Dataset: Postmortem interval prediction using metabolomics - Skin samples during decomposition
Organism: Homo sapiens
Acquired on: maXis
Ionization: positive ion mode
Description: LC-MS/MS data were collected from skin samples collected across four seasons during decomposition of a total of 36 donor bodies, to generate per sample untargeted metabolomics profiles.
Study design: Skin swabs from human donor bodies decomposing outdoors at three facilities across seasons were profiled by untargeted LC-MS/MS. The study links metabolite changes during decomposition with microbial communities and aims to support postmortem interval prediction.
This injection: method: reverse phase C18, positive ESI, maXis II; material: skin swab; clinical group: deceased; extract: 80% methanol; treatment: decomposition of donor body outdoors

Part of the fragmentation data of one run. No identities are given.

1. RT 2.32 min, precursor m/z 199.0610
ion 155.0736: 999; ion 199.0632: 942; ion 140.0399: 487; ion 173.0773: 426; ion 181.0869: 390; ion 123.0436: 344; ion 135.9785: 269; ion 167.0163: 229; ion 176.9891: 229; ion 156.9472: 197; ion 156.0748: 172; ion 155.0424: 165; ion 171.0706: 158; ion 145.0107: 143; ion 173.0554: 136

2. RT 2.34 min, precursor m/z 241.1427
ion 241.1399: 999; ion 207.0957: 101; ion 223.0435: 66; ion 169.0676: 61; ion 153.0848: 57; ion 113.0598: 53; ion 165.0898: 48; ion 224.1370: 46; ion 223.1415: 43; ion 177.0588: 41; ion 207.1270: 39; ion 225.0287: 39; ion 215.0236: 38; ion 234.0216: 25; ion 149.1353: 18

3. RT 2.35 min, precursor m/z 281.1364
ion 264.0672: 999; ion 221.1255: 969; ion 279.2301: 940; ion 247.2467: 910; ion 107.0523: 896; ion 266.0503: 852; ion 193.0353: 822; ion 169.2160: 808; ion 263.1217: 793; ion 225.0831: 734; ion 251.0099: 734; ion 247.1924: 705; ion 264.2332: 705; ion 125.1008: 676; ion 139.0410: 646; ion 205.1214: 632; ion 141.0774: 602; ion 258.1067: 543; ion 213.1912: 514; ion 237.1536: 514; ion 241.2246: 514; ion 245.2373: 500

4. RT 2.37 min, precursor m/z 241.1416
ion 241.1384: 999; ion 181.1211: 105; ion 99.0347: 98; ion 207.1285: 93; ion 239.0835: 77; ion 163.0764: 74; ion 235.0465: 70; ion 123.0726: 61; ion 164.0443: 47; ion 109.0665: 39; ion 222.0808: 36

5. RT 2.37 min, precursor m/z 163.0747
ion 105.0321: 999; ion 95.0843: 214; ion 105.4277: 51

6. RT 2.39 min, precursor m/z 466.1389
ion 181.0508: 999; ion 281.1331: 913; ion 209.0808: 844; ion 124.0427: 817; ion 181.0886: 785; ion 251.1200: 550; ion 337.1090: 513; ion 251.0960: 491; ion 282.1428: 406; ion 181.0070: 374; ion 241.1396: 363; ion 267.1074: 331; ion 448.1048: 326; ion 449.1820: 321; ion 240.0985: 315; ion 283.1154: 315; ion 183.0616: 310; ion 239.0582: 299; ion 263.1302: 294; ion 287.0857: 294; ion 405.1518: 294; ion 210.0744: 288

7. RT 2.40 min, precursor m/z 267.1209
ion 169.0529: 999; ion 231.1040: 724; ion 259.0904: 713; ion 249.0865: 693; ion 265.1848: 632; ion 151.0823: 581; ion 152.1213: 561; ion 133.0666: 510; ion 237.1003: 510; ion 261.0784: 510; ion 183.0346: 500; ion 119.0855: 438; ion 95.0399: 428; ion 199.0583: 428; ion 245.0479: 428; ion 250.1263: 428; ion 249.1944: 418; ion 251.0763: 408; ion 209.1958: 387; ion 248.1237: 387; ion 248.9955: 387; ion 249.1228: 387

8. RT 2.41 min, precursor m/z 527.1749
ion 527.1754: 999; ion 338.1013: 200; ion 337.1036: 174; ion 329.0873: 112; ion 465.1772: 92; ion 339.1017: 48; ion 383.1154: 47; ion 281.1193: 46; ion 283.0638: 46; ion 220.0715: 45; ion 281.1385: 43; ion 325.1506: 43; ion 185.0428: 41; ion 251.0729: 39; ion 365.1301: 37; ion 186.0475: 36; ion 276.0312: 35; ion 215.0316: 33; ion 467.1294: 33; ion 197.1048: 32; ion 151.0788: 31; ion 283.1437: 31

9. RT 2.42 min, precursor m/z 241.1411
ion 241.1389: 999; ion 164.0819: 281; ion 95.0521: 251; ion 149.0990: 243; ion 198.9854: 239; ion 143.1075: 235; ion 197.0081: 220; ion 155.0748: 186; ion 211.1278: 186; ion 189.0933: 175; ion 223.1367: 171; ion 98.9725: 167; ion 235.0865: 167; ion 225.1457: 163; ion 181.0356: 160; ion 222.9966: 160; ion 163.0724: 144; ion 175.0801: 133; ion 153.0985: 114; ion 197.9759: 114

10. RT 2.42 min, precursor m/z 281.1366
ion 281.1331: 999; ion 279.0929: 166; ion 265.2581: 127; ion 204.0198: 82; ion 264.2443: 81; ion 187.0374: 75; ion 205.0285: 74; ion 247.1299: 69; ion 265.1415: 67; ion 159.1091: 66; ion 167.0728: 66; ion 260.0259: 66; ion 189.0792: 61; ion 135.1189: 60; ion 141.0980: 60; ion 155.1037: 60; ion 186.0318: 60; ion 111.1170: 54; ion 124.0901: 53; ion 155.9859: 51; ion 95.0829: 50; ion 165.0103: 49

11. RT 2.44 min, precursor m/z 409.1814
ion 409.1816: 999; ion 407.2005: 354; ion 223.0947: 128; ion 106.0228: 114; ion 124.0383: 95; ion 210.0786: 89; ion 261.0658: 87; ion 268.0765: 86; ion 329.0271: 86; ion 209.0760: 85; ion 359.2271: 81; ion 323.1156: 78; ion 205.0606: 75; ion 241.1059: 75; ion 250.0612: 74; ion 407.0633: 73; ion 123.0494: 71; ion 209.1134: 71; ion 200.1255: 65; ion 267.0258: 65; ion 277.0793: 63; ion 356.1015: 63

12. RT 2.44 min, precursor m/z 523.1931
ion 337.1001: 999; ion 338.1094: 510; ion 283.1448: 146; ion 307.0792: 112; ion 507.5140: 112; ion 165.0839: 96; ion 261.0694: 95; ion 365.1267: 89; ion 263.0836: 75; ion 281.1012: 70; ion 274.0464: 69; ion 177.0545: 68; ion 229.9182: 68; ion 183.0541: 63; ion 187.0334: 63; ion 433.9287: 63; ion 290.0709: 62; ion 176.0689: 60; ion 219.0618: 58; ion 137.0602: 56; ion 263.1233: 56; ion 265.1265: 56

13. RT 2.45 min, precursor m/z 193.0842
ion 176.0798: 999; ion 120.0548: 877

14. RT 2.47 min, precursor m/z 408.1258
ion 408.1242: 999; ion 268.0843: 316; ion 124.0392: 218; ion 349.1654: 185; ion 104.1115: 166; ion 250.0543: 156; ion 349.1872: 149; ion 106.0252: 137; ion 176.0719: 135; ion 125.0316: 131; ion 121.0686: 116; ion 233.1246: 116; ion 353.1806: 116; ion 101.0236: 112; ion 237.1009: 112; ion 391.1226: 112; ion 278.1645: 110; ion 167.0342: 108; ion 167.0856: 108; ion 211.0944: 108; ion 249.0752: 108; ion 233.0722: 106

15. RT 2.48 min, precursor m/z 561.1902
ion 399.1451: 999; ion 337.1080: 970; ion 399.1076: 490; ion 249.1131: 475; ion 365.1547: 389; ion 401.1166: 307; ion 418.0930: 303; ion 219.0517: 293; ion 243.0331: 293; ion 301.0238: 293; ion 547.1694: 283; ion 515.2541: 274; ion 365.1139: 264; ion 225.0676: 250; ion 398.0547: 245; ion 181.0492: 240; ion 313.1799: 240; ion 315.1552: 240; ion 171.1241: 235; ion 332.1227: 230; ion 366.0239: 230; ion 397.1119: 230

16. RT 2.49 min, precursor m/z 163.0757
ion 163.0721: 999; ion 105.0349: 563; ion 124.5111: 51

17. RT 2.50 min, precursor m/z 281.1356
ion 281.1346: 999; ion 265.1432: 149; ion 265.0924: 84; ion 263.1210: 74; ion 177.0525: 53; ion 260.0562: 53; ion 76.9636: 51; ion 163.1120: 51; ion 183.0932: 48; ion 224.2110: 47; ion 279.1341: 47; ion 206.0410: 46; ion 225.0912: 43; ion 150.0897: 42; ion 171.1300: 42; ion 174.9945: 42; ion 247.2389: 41; ion 251.1375: 40; ion 143.0523: 39; ion 181.1551: 39; ion 265.2579: 38; ion 273.0456: 38

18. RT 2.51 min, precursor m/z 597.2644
ion 283.1463: 999; ion 281.1331: 568; ion 337.1041: 294; ion 281.1023: 166; ion 265.1413: 123; ion 338.1048: 116; ion 233.0832: 85; ion 284.1478: 64; ion 595.1916: 52; ion 282.1394: 52; ion 382.1094: 45; ion 284.0840: 45; ion 261.0332: 43; ion 145.0868: 39; ion 331.1186: 39; ion 353.1281: 37; ion 205.0202: 37; ion 461.0420: 37; ion 265.0963: 35; ion 293.0044: 35; ion 327.1699: 35; ion 267.1054: 33

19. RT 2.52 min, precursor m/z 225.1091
ion 165.1281: 999; ion 197.0854: 794; ion 165.0973: 645; ion 99.0379: 626; ion 179.1101: 589; ion 125.1040: 542; ion 207.1432: 542; ion 167.0999: 523; ion 105.0345: 504; ion 125.0801: 495; ion 161.1381: 458; ion 95.0868: 448; ion 208.1058: 429; ion 206.1219: 420; ion 176.9830: 317; ion 205.0339: 308; ion 189.0906: 299; ion 192.0308: 215; ion 155.1470: 149; ion 181.0469: 112

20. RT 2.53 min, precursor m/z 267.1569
ion 267.1538: 999; ion 249.1162: 168; ion 187.0887: 94; ion 250.1162: 74; ion 232.0667: 73; ion 160.0862: 71; ion 153.0403: 69; ion 218.0723: 63; ion 97.1068: 62; ion 224.0095: 62; ion 207.1370: 60; ion 243.0374: 60; ion 177.0109: 57; ion 205.1232: 54; ion 172.0350: 53; ion 153.1549: 51; ion 123.0534: 50; ion 159.0014: 49; ion 197.1293: 49; ion 207.0641: 47; ion 248.2384: 47; ion 236.0470: 46

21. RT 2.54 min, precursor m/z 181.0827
ion 181.0845: 999; ion 163.0868: 132; ion 147.9902: 92; ion 97.0356: 87; ion 147.0823: 83; ion 123.0397: 78; ion 170.0636: 70; ion 101.0529: 69; ion 165.0480: 68; ion 153.0835: 65; ion 165.0982: 63; ion 95.9747: 54; ion 97.1036: 45; ion 149.0524: 22

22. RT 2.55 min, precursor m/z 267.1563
ion 267.1544: 999; ion 233.1615: 123; ion 249.1060: 123; ion 95.0444: 109; ion 226.0768: 94; ion 207.1479: 93; ion 99.0434: 89; ion 151.0395: 84; ion 207.0992: 84; ion 93.0563: 77; ion 97.0985: 75; ion 225.0239: 73; ion 151.1204: 70; ion 218.0672: 70; ion 190.0798: 69; ion 159.0845: 68; ion 196.0369: 65; ion 197.0007: 64; ion 248.1057: 62; ion 227.0638: 60; ion 187.0286: 55; ion 109.0941: 54

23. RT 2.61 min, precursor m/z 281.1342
ion 281.1326: 999; ion 265.1298: 220; ion 279.0949: 150; ion 155.0779: 75; ion 213.1177: 71; ion 85.0924: 68; ion 229.0546: 65; ion 251.1348: 64; ion 263.1213: 64; ion 221.0840: 57; ion 97.0982: 54; ion 247.2477: 53; ion 253.1078: 51; ion 149.0979: 49; ion 205.0605: 49; ion 158.1276: 48; ion 163.1305: 46; ion 219.1020: 44; ion 210.1075: 43; ion 247.0803: 43; ion 247.1653: 42; ion 196.0962: 42

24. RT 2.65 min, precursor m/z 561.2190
ion 387.1332: 999; ion 231.0485: 295; ion 249.0652: 242; ion 388.1253: 172; ion 337.1091: 111; ion 213.0423: 99; ion 249.0217: 92; ion 387.0626: 89; ion 337.0777: 86; ion 385.1734: 86; ion 388.0815: 74; ion 338.1071: 67; ion 385.1350: 65; ion 251.0855: 59; ion 181.0411: 57; ion 405.1321: 53; ion 195.0259: 47; ion 229.0229: 47; ion 289.0638: 47; ion 386.4380: 46; ion 261.1039: 46; ion 365.1159: 46

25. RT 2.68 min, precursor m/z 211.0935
ion 211.0936: 999; ion 149.0542: 503; ion 153.0903: 165; ion 125.0970: 151; ion 105.0324: 141; ion 194.1183: 135; ion 106.0353: 134; ion 135.0330: 128; ion 150.0630: 128; ion 101.0244: 126; ion 175.0772: 126; ion 156.0948: 120; ion 135.1228: 110; ion 134.1026: 105; ion 179.0129: 105; ion 141.0555: 101; ion 183.1314: 99; ion 139.0309: 93; ion 99.0503: 89; ion 150.0398: 87; ion 163.0340: 87; ion 147.1096: 83

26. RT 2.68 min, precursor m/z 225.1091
ion 225.1095: 999; ion 209.1555: 543; ion 99.0442: 284; ion 208.1404: 209; ion 95.0466: 182; ion 173.1362: 148; ion 216.1074: 148; ion 191.0630: 132; ion 181.0959: 126; ion 119.0763: 120; ion 207.1323: 115; ion 86.0582: 111; ion 127.1113: 111; ion 151.1030: 109; ion 93.0698: 107; ion 142.9303: 107; ion 189.1237: 105; ion 191.1444: 105; ion 127.0678: 103; ion 167.1398: 99; ion 123.1006: 97; ion 139.0716: 93

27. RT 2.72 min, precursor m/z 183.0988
ion 183.0960: 999; ion 136.0748: 85; ion 165.0934: 66; ion 155.1108: 61; ion 181.0527: 57; ion 167.0996: 53; ion 119.0874: 52; ion 123.0295: 51; ion 99.0733: 49; ion 147.0733: 11

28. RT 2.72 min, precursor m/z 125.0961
ion 125.0982: 999; ion 97.1035: 312; ion 107.0880: 141; ion 97.0246: 101

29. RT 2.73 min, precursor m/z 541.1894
ion 541.1882: 999; ion 337.1031: 285; ion 339.1001: 132; ion 329.0854: 122; ion 181.0486: 102; ion 234.0936: 101; ion 249.1191: 93; ion 267.1543: 93; ion 311.2471: 89; ion 324.1627: 88; ion 281.1453: 86; ion 245.0644: 82; ion 181.0147: 81; ion 267.1092: 81; ion 339.9861: 80; ion 338.1042: 78; ion 247.9230: 77; ion 523.1483: 76; ion 329.0203: 75; ion 187.0783: 73; ion 309.1575: 73; ion 311.1116: 73

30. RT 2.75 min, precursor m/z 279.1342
ion 233.1261: 999; ion 192.0611: 883; ion 264.0139: 883; ion 131.0819: 811; ion 155.0929: 782; ion 168.0761: 768; ion 237.0753: 768; ion 243.1636: 768; ion 179.1024: 753; ion 200.0704: 739; ion 261.1771: 739; ion 251.0808: 709; ion 161.1275: 695; ion 243.0950: 695; ion 263.0768: 681; ion 191.0957: 666; ion 187.0544: 623; ion 97.0984: 608; ion 163.0828: 594; ion 214.0655: 594; ion 221.0890: 579; ion 245.2359: 521
